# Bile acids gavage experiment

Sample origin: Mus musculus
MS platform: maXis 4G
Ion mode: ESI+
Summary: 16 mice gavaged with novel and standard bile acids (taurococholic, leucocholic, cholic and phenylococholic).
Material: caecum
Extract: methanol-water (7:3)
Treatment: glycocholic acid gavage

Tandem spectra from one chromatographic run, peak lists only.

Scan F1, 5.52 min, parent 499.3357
[86.1039,8]
[130.0714,7]
[133.1020,13]
[162.0545,9]
[183.1893,8]
[209.1148,8]
[413.2649,20]
[497.2776,8]
[497.3279,20]
[499.3382,100]

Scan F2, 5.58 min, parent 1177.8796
[84.0480,3]
[163.0596,3]
[263.1413,3]
[357.2764,100]
[358.2767,31]
[375.2842,25]
[377.3157,4]
[395.2034,3]
[618.2544,3]
[785.5840,5]

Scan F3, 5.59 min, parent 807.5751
[129.1044,8]
[227.1725,7]
[279.2290,10]
[297.2369,6]
[351.1672,6]
[356.2639,7]
[413.2737,10]
[415.2812,100]
[416.2858,25]
[650.2718,7]

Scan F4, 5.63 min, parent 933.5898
[86.1030,4]
[244.1249,3]
[313.1506,19]
[314.1484,3]
[325.1466,4]
[615.3135,5]
[616.3319,3]
[617.3314,100]
[618.3371,32]
[619.3347,7]

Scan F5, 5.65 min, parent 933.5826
[201.1218,8]
[244.1620,9]
[313.1507,23]
[315.1792,15]
[325.1482,15]
[615.3099,28]
[616.3137,29]
[617.3288,100]
[618.3385,35]
[619.3480,22]

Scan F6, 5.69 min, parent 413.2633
[105.0733,8]
[119.0881,12]
[135.1224,10]
[145.1066,13]
[159.1174,9]
[201.1291,8]
[225.1629,11]
[357.2765,11]
[376.3220,9]
[413.2585,100]

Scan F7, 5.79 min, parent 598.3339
[159.1189,6]
[162.0568,100]
[180.1027,74]
[181.1072,25]
[187.1507,6]
[190.0526,51]
[208.0612,96]
[303.1720,16]
[337.2477,15]
[355.2620,12]

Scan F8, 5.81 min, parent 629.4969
[137.1346,18]
[173.1220,10]
[179.1412,9]
[187.1499,13]
[243.2117,15]
[261.2207,44]
[279.2297,100]
[280.2026,10]
[280.2325,28]
[297.2427,32]

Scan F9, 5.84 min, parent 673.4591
[119.1047,7]
[159.0799,8]
[245.0906,10]
[328.2000,12]
[337.2320,36]
[338.2313,10]
[357.2039,26]
[358.1947,10]
[359.2151,100]
[361.2318,12]

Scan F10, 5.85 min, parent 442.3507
[85.0336,100]
[86.0368,7]
[95.0906,14]
[105.0724,6]
[109.1044,10]
[121.1042,6]
[144.1033,38]
[147.1165,7]
[263.2356,6]
[442.3499,53]

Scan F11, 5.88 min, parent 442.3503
[85.0335,100]
[95.0918,15]
[109.1055,8]
[121.1043,7]
[144.1041,31]
[147.1188,7]
[149.0954,7]
[149.1356,8]
[337.2462,7]
[442.3502,82]

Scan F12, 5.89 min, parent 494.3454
[85.0348,14]
[104.1123,30]
[123.0463,52]
[125.0014,13]
[144.1022,11]
[149.1003,14]
[184.0735,100]
[333.2418,35]
[334.2435,11]
[494.3488,22]

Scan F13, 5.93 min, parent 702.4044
[184.0749,8]
[279.2317,8]
[287.1724,14]
[309.2455,6]
[333.1788,100]
[334.1833,18]
[337.2418,5]
[428.2487,6]
[430.2276,6]
[474.2603,7]

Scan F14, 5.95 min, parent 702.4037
[116.0759,9]
[184.0718,9]
[214.1266,5]
[229.1553,7]
[279.2255,6]
[287.1712,11]
[333.1792,100]
[334.1875,28]
[335.1823,6]
[474.2505,7]

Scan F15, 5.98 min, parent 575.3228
[158.0956,8]
[172.1154,19]
[206.1043,15]
[229.1525,12]
[271.1807,100]
[272.1841,25]
[299.1740,71]
[300.1792,17]
[319.1799,29]
[412.2543,12]

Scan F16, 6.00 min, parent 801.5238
[104.1109,29]
[391.2855,12]
[411.2485,65]
[412.2507,28]
[413.2648,45]
[414.2739,9]
[431.2148,40]
[432.2146,9]
[490.2904,100]
[491.2961,16]

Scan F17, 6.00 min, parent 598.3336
[162.0565,100]
[163.0586,9]
[180.1013,18]
[190.0505,54]
[191.0560,9]
[208.0606,96]
[209.0651,10]
[299.2578,13]
[355.2638,37]
[356.2646,11]

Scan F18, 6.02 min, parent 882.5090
[104.1109,12]
[184.0741,15]
[431.2167,8]
[437.1905,5]
[450.2953,5]
[468.3069,100]
[469.3108,25]
[470.3088,4]
[490.2886,46]
[491.2896,16]

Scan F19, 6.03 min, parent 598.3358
[140.0744,15]
[146.0639,29]
[162.0567,100]
[180.1012,26]
[188.0913,25]
[190.0514,72]
[208.0610,100]
[299.2589,28]
[355.2577,47]
[462.2691,16]

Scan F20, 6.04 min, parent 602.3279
[146.0641,13]
[152.0730,24]
[162.0593,21]
[188.0926,54]
[190.0515,21]
[209.0640,16]
[299.2599,100]
[300.2561,19]
[355.2604,14]
[518.2855,25]

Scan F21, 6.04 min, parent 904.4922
[104.1115,30]
[311.2554,10]
[431.2164,21]
[437.1913,21]
[438.2014,12]
[439.2025,8]
[490.2875,100]
[491.2962,35]
[492.2896,8]
[514.2834,8]

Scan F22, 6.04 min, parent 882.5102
[104.1107,27]
[184.0762,11]
[431.2126,21]
[437.1890,29]
[450.2995,13]
[468.3077,87]
[469.3133,19]
[470.3148,11]
[490.2875,100]
[491.2982,28]

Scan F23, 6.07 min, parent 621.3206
[230.0414,100]
[231.0464,13]
[331.9567,11]
[393.9644,25]
[413.2636,28]
[455.9905,14]
[475.9874,21]
[477.9959,20]
[540.0066,31]
[558.0210,13]

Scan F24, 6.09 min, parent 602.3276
[140.0745,11]
[152.0734,14]
[162.0566,15]
[188.0931,46]
[206.1055,16]
[208.0637,13]
[220.0370,13]
[299.2593,100]
[300.2603,26]
[518.2872,13]

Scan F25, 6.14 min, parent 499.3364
[137.0599,7]
[140.0674,9]
[166.0936,9]
[177.1297,7]
[184.0780,13]
[185.0768,12]
[186.0767,19]
[311.2714,8]
[481.3241,10]
[499.3370,100]

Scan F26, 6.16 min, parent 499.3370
[104.1111,27]
[127.0085,7]
[184.0738,100]
[185.0787,63]
[186.0791,33]
[219.0969,7]
[399.2422,9]
[497.2669,8]
[497.3291,14]
[499.3397,97]

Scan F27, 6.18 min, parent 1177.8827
[357.2773,75]
[358.2806,20]
[375.2874,38]
[376.2911,10]
[393.2985,6]
[767.5812,10]
[768.5853,5]
[785.5923,100]
[786.5953,55]
[787.5981,14]

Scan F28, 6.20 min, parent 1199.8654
[410.3224,3]
[415.2799,100]
[416.2834,29]
[417.2831,3]
[433.2908,19]
[434.2954,5]
[786.5929,3]
[807.5734,88]
[808.5763,47]
[809.5803,12]

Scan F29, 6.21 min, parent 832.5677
[268.2649,5]
[299.2567,80]
[300.2592,15]
[379.2224,9]
[422.2643,24]
[423.2692,6]
[440.2755,100]
[441.2779,21]
[442.2758,6]
[516.3030,8]

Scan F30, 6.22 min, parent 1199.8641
[413.2643,5]
[415.2790,100]
[416.2821,25]
[417.2855,4]
[433.2905,20]
[434.2927,5]
[807.5727,57]
[808.5768,30]
[809.5759,8]

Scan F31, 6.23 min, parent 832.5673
[216.0657,6]
[268.2601,9]
[299.2572,72]
[300.2606,12]
[379.2274,10]
[422.2647,31]
[437.1887,5]
[440.2744,100]
[441.2758,23]
[516.2996,8]

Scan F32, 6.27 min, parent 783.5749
[337.2491,5]
[339.2663,7]
[355.2621,24]
[356.2643,5]
[357.2774,100]
[358.2811,23]
[359.2843,3]
[373.2735,15]
[374.2747,4]
[375.2869,5]

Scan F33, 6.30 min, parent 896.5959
[104.1104,13]
[445.2307,12]
[446.2382,3]
[502.3245,4]
[504.3036,100]
[505.3070,26]
[506.3089,6]

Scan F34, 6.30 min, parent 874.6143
[104.1111,7]
[184.0737,14]
[299.2547,4]
[464.3123,5]
[480.3473,3]
[482.3217,100]
[483.3258,28]
[484.3288,4]
[504.3012,5]

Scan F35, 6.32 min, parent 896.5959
[104.1129,16]
[445.2268,12]
[446.2285,4]
[500.2727,4]
[502.3208,6]
[503.3329,4]
[504.3033,100]
[505.3073,21]
[506.2503,3]
[506.3157,4]

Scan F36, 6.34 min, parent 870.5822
[184.0751,6]
[216.0637,6]
[306.2798,8]
[337.2722,62]
[338.2751,16]
[460.2794,18]
[461.2887,6]
[478.2899,100]
[479.2953,29]
[482.3266,14]

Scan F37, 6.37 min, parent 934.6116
[104.1107,15]
[483.2451,13]
[484.2455,3]
[520.3354,5]
[542.3188,100]
[543.3231,29]
[544.3258,6]

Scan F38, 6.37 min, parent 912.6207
[104.1109,10]
[184.0751,13]
[483.2444,4]
[502.3349,3]
[520.3376,100]
[521.3419,36]
[522.3483,7]
[542.3223,18]
[543.3208,6]

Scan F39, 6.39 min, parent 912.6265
[104.1110,11]
[184.0757,8]
[483.2473,4]
[502.3315,2]
[520.3376,100]
[521.3406,31]
[522.3433,6]
[542.3214,22]
[543.3248,5]

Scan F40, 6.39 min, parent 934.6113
[104.1108,24]
[184.0714,3]
[483.2492,12]
[484.2484,4]
[520.3378,3]
[542.3188,100]
[543.3251,29]
[544.3301,12]
[545.3462,5]
[566.3256,2]

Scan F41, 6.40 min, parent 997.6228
[104.1113,17]
[184.0724,12]
[482.3269,7]
[483.2565,3]
[520.3363,100]
[521.3409,27]
[522.3416,8]
[542.3179,28]
[543.3198,5]
[566.3198,6]

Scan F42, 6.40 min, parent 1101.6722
[104.1088,6]
[184.0805,5]
[520.3371,100]
[521.3411,35]
[522.3350,4]
[542.3133,18]
[543.3210,6]
[544.3293,6]
[566.3135,6]
[590.3120,4]

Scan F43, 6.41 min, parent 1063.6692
[104.1116,45]
[184.0742,20]
[520.3395,74]
[521.3353,21]
[542.3199,100]
[543.3215,34]
[544.3303,65]
[545.3412,27]
[590.3227,13]
[1063.6671,24]

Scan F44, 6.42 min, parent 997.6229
[104.1110,21]
[184.0732,15]
[478.2810,5]
[482.3173,5]
[520.3386,100]
[521.3393,21]
[522.3403,8]
[542.3191,39]
[543.3159,21]
[544.3427,16]

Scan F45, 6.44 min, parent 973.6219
[104.1117,10]
[184.0766,11]
[313.2785,5]
[500.2716,4]
[520.3376,100]
[521.3428,27]
[522.3496,4]
[530.3149,6]
[542.3199,23]
[543.3250,5]

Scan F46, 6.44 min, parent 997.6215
[104.1114,23]
[184.0739,20]
[518.3246,11]
[520.3362,100]
[521.3416,26]
[530.3248,17]
[542.3183,65]
[543.3200,12]
[544.3287,12]
[602.3750,11]

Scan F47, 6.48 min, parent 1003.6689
[184.0746,78]
[496.3349,100]
[497.3430,26]
[506.3578,20]
[508.3391,32]
[509.3351,13]
[518.3193,54]
[519.3202,17]
[542.3204,26]
[1003.6774,12]

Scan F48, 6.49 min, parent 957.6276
[184.0745,100]
[185.0782,5]
[478.3302,2]
[496.3362,97]
[497.3388,25]
[498.3423,3]
[518.3174,6]

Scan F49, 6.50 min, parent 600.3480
[122.0634,47]
[140.0734,17]
[152.0728,38]
[188.0931,100]
[189.0955,11]
[206.1029,14]
[220.0375,41]
[276.0621,39]
[516.3054,48]
[517.3104,17]

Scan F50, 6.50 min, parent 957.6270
[184.0744,82]
[185.0769,5]
[478.3254,3]
[494.3223,2]
[496.3368,100]
[497.3393,28]
[498.3442,3]
[518.3200,8]
[519.3193,3]
[520.3378,2]

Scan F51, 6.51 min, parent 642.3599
[122.0643,10]
[140.0738,11]
[152.0731,12]
[188.0930,40]
[206.1037,11]
[220.0369,11]
[339.2890,100]
[340.2911,22]
[540.3087,15]
[558.3162,23]

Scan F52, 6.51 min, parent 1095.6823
[184.0752,38]
[185.0792,3]
[462.3040,3]
[496.3369,100]
[497.3407,26]
[498.3413,4]
[516.3140,2]
[518.3159,5]
[642.3600,9]
[643.3606,2]

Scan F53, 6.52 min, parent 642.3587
[122.0645,12]
[152.0734,16]
[170.0828,13]
[188.0934,56]
[206.1013,14]
[220.0392,13]
[339.2868,100]
[340.2912,27]
[540.3079,13]
[558.3218,15]

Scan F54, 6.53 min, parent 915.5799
[184.0750,11]
[313.2741,66]
[314.2796,13]
[436.2797,36]
[454.2942,100]
[455.2872,16]
[462.2969,82]
[463.2991,21]
[476.2697,16]
[518.3215,13]

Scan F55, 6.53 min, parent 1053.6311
[454.2893,20]
[516.3070,39]
[517.3087,20]
[518.3168,12]
[564.3255,27]
[565.3298,11]
[582.3367,19]
[600.3489,100]
[601.3521,36]
[602.3607,12]

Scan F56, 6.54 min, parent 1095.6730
[184.0750,50]
[454.2874,36]
[496.3374,100]
[497.3449,32]
[518.3242,33]
[558.3323,16]
[606.3368,13]
[624.3412,17]
[642.3591,71]
[643.3583,35]

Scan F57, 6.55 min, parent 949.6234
[104.1115,6]
[184.0744,28]
[478.3287,4]
[496.3369,100]
[497.3408,27]
[498.3466,5]
[518.3224,4]

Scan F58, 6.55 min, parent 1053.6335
[454.2905,52]
[455.2919,22]
[496.3401,40]
[516.3079,49]
[517.3094,17]
[518.3190,43]
[564.3300,31]
[582.3414,27]
[600.3499,100]
[601.3494,42]

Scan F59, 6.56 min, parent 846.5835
[104.1125,18]
[313.2731,92]
[314.2737,17]
[393.2337,14]
[454.2934,100]
[455.2971,27]
[459.2469,24]
[496.3308,16]
[518.3184,57]
[807.9816,12]

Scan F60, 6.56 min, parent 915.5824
[104.1115,21]
[313.2718,62]
[436.2786,22]
[454.2889,95]
[455.2906,20]
[462.2964,51]
[496.3362,49]
[518.3187,100]
[519.3235,53]
[520.3294,21]

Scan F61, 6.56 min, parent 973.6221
[104.1100,12]
[184.0767,7]
[459.2465,15]
[496.3374,32]
[497.3411,10]
[498.3453,4]
[518.3187,100]
[519.3233,33]
[520.3376,25]
[521.3365,8]

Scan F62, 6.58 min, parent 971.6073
[104.1113,17]
[184.0762,12]
[459.2482,9]
[460.2621,7]
[496.3389,98]
[497.3380,10]
[498.3499,7]
[518.3195,100]
[519.3218,35]
[520.3378,9]

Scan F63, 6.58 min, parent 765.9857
[104.1109,31]
[105.1177,3]
[459.2465,13]
[496.3398,14]
[497.3420,4]
[516.3168,2]
[518.3187,100]
[519.3228,29]
[520.3217,8]
[762.9857,3]

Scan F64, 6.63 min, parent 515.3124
[104.1112,30]
[146.9849,5]
[313.2727,6]
[459.2448,100]
[460.2500,6]

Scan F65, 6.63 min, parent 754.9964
[104.1111,10]
[184.0742,15]
[459.2473,12]
[496.3376,100]
[497.3424,25]
[498.3439,3]
[518.3204,99]
[519.3238,30]
[520.3287,4]
[599.4401,2]

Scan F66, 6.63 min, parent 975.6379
[104.1118,10]
[184.0744,19]
[478.3275,6]
[496.3375,100]
[497.3410,24]
[498.3409,3]
[518.3205,26]
[519.3274,10]
[520.3209,3]
[522.3452,8]

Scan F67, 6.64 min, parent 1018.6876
[104.1113,14]
[184.0748,56]
[496.3376,100]
[497.3400,27]
[518.3199,37]
[519.3235,22]
[520.3325,12]
[522.3535,73]
[523.3564,20]
[1018.6909,25]

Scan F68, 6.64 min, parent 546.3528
[86.1036,4]
[104.1115,23]
[125.0027,7]
[146.9847,32]
[184.0738,100]
[185.0776,9]
[339.2874,16]
[340.2898,9]
[485.2636,17]
[546.3478,8]

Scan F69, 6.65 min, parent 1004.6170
[104.1117,5]
[184.0757,14]
[478.3286,2]
[496.3368,100]
[497.3412,26]
[498.3441,6]
[518.3179,15]
[519.3239,5]
[522.3490,3]
[523.3513,2]

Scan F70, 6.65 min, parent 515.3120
[86.1017,4]
[104.1111,44]
[146.9838,6]
[313.2715,6]
[459.2458,100]
[460.2509,5]

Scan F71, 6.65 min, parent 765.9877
[104.1108,41]
[184.0709,20]
[459.2495,20]
[460.2581,5]
[496.3391,28]
[497.3373,9]
[518.3174,100]
[519.3249,31]
[522.3556,9]
[544.3341,10]

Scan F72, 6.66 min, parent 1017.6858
[104.1117,23]
[184.0744,63]
[496.3391,100]
[497.3416,25]
[518.3203,94]
[519.3244,36]
[520.3331,12]
[522.3535,78]
[523.3561,18]
[1017.6875,31]

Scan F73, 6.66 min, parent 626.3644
[122.0642,56]
[140.0733,18]
[152.0743,31]
[170.0829,13]
[188.0928,100]
[206.1011,22]
[220.0371,55]
[276.0621,54]
[542.3228,75]
[543.3261,21]

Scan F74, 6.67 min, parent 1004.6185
[104.1109,10]
[184.0743,23]
[478.3304,3]
[496.3376,100]
[497.3398,25]
[498.3478,4]
[518.3182,14]
[519.3267,4]
[522.3528,12]
[523.3558,4]

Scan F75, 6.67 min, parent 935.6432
[104.1123,7]
[184.0733,13]
[478.3276,4]
[480.3159,2]
[496.3368,100]
[497.3419,29]
[498.3441,5]
[518.3229,10]

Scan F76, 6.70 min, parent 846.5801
[104.1115,24]
[438.2953,2]
[459.2479,26]
[460.2467,5]
[518.3192,100]
[519.3212,23]
[520.3243,4]

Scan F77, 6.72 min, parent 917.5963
[339.2872,50]
[340.2915,10]
[419.2511,6]
[438.2955,53]
[439.2979,14]
[462.2952,20]
[480.3053,100]
[481.3085,28]
[482.3573,59]
[483.3613,15]

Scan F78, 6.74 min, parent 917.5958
[339.2859,54]
[438.2938,64]
[480.3061,100]
[480.3384,69]
[481.3078,35]
[481.3392,24]
[482.3561,87]
[483.3604,26]
[522.3519,19]
[544.3358,20]

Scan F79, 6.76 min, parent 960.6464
[104.1112,5]
[184.0746,8]
[480.3409,10]
[481.3454,3]
[482.3539,3]
[504.3426,2]
[522.3520,100]
[523.3550,28]
[524.3598,6]

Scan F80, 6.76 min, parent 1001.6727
[104.1111,6]
[184.0742,4]
[480.3424,30]
[481.3469,8]
[482.3564,7]
[522.3530,100]
[523.3566,28]
[524.3590,4]
[544.3354,4]

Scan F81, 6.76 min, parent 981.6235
[104.1107,14]
[482.3548,10]
[496.3357,14]
[497.3412,13]
[502.3242,23]
[518.3200,10]
[522.3530,24]
[523.3533,8]
[544.3341,100]
[545.3409,28]

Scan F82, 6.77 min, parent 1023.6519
[104.1108,17]
[485.2619,11]
[496.3376,8]
[497.3420,8]
[502.3248,16]
[522.3535,21]
[523.3568,12]
[524.3597,8]
[544.3353,100]
[545.3367,24]

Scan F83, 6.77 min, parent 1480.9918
[480.3473,26]
[496.3404,13]
[522.3535,100]
[523.3516,37]
[544.3329,13]
[1001.6869,27]
[1002.6578,14]
[1002.6957,13]
[1043.7114,26]
[1044.7010,11]

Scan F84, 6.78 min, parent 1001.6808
[104.1105,8]
[184.0742,6]
[480.3411,38]
[481.3452,10]
[482.3579,5]
[522.3527,100]
[523.3558,29]
[524.3592,4]
[544.3359,7]
[1001.6913,9]

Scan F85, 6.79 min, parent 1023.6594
[104.1107,17]
[184.0739,16]
[496.3384,20]
[497.3384,9]
[502.3178,16]
[518.3134,11]
[522.3518,26]
[544.3348,100]
[545.3403,31]
[546.3406,12]

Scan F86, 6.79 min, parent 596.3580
[122.0628,41]
[140.0724,35]
[158.0829,77]
[176.0933,29]
[184.0736,100]
[220.0405,28]
[276.0622,26]
[337.2511,17]
[462.2625,21]
[542.3184,18]

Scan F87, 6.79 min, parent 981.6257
[104.1109,26]
[480.3466,20]
[485.2542,14]
[488.2564,13]
[496.3411,16]
[502.3258,39]
[518.3232,22]
[522.3518,27]
[544.3350,100]
[545.3416,37]

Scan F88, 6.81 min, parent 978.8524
[466.3260,10]
[488.2558,15]
[496.3354,59]
[497.3418,19]
[502.3270,13]
[522.3519,57]
[523.3591,14]
[544.3350,100]
[545.3347,29]
[559.2866,9]

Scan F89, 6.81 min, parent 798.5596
[104.1117,35]
[184.0760,34]
[443.2575,34]
[444.2495,14]
[485.2600,18]
[502.3274,100]
[503.3315,47]
[504.3383,16]
[522.3549,19]
[544.3416,26]

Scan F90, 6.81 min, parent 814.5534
[104.1117,62]
[184.0764,47]
[459.2434,39]
[460.2479,14]
[485.2694,41]
[518.2728,10]
[518.3209,100]
[519.3192,29]
[544.3360,84]
[545.3422,25]

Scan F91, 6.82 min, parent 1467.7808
[104.1130,10]
[480.3085,9]
[496.3371,12]
[522.3563,100]
[523.3139,6]
[523.3587,35]
[544.3426,18]
[545.3292,6]
[960.6633,7]
[1001.6533,7]

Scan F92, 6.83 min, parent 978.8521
[175.1255,10]
[246.1571,11]
[488.2620,12]
[496.3368,33]
[497.3466,11]
[518.3201,14]
[522.3516,60]
[523.3646,16]
[544.3359,100]
[545.3349,24]

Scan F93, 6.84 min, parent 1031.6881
[104.1116,25]
[184.0754,17]
[438.2974,18]
[508.3751,8]
[510.3570,13]
[522.3530,100]
[523.3579,23]
[544.3358,81]
[545.3439,24]
[572.3734,18]

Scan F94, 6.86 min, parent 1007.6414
[104.1105,9]
[464.3094,6]
[496.3323,6]
[518.3148,6]
[522.3539,21]
[523.3568,10]
[530.3638,8]
[544.3375,100]
[545.3405,27]
[546.3364,7]

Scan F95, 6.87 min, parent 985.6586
[104.1106,5]
[184.0741,7]
[464.3090,13]
[465.3153,2]
[504.3396,2]
[508.3735,3]
[518.3194,3]
[522.3514,100]
[523.3558,30]
[524.3561,4]

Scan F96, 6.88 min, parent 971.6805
[104.1124,13]
[184.0737,8]
[464.3112,11]
[486.2915,4]
[507.2645,6]
[508.2770,5]
[508.3727,85]
[509.3771,20]
[510.3524,100]
[511.3560,21]

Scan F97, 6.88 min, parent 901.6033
[284.2935,10]
[438.2983,71]
[439.2971,25]
[446.3028,10]
[464.3132,100]
[465.3143,18]
[522.3414,9]
[530.3551,20]
[531.3574,11]
[532.3327,21]

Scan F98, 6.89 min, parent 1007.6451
[104.1132,26]
[184.0724,26]
[496.3378,42]
[508.3708,30]
[510.3540,39]
[522.3514,56]
[530.3564,28]
[532.3342,45]
[544.3314,100]
[545.3371,39]

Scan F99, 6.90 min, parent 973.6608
[104.1117,6]
[184.0739,8]
[464.3102,7]
[486.2927,4]
[508.3755,25]
[509.3755,7]
[510.3528,100]
[511.3556,27]
[512.3591,4]
[544.3337,5]

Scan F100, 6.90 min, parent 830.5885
[104.1105,27]
[471.2827,13]
[472.2818,4]
[473.2630,26]
[474.2647,7]
[530.3553,40]
[531.3602,11]
[532.3348,100]
[533.3385,24]
[534.3405,6]
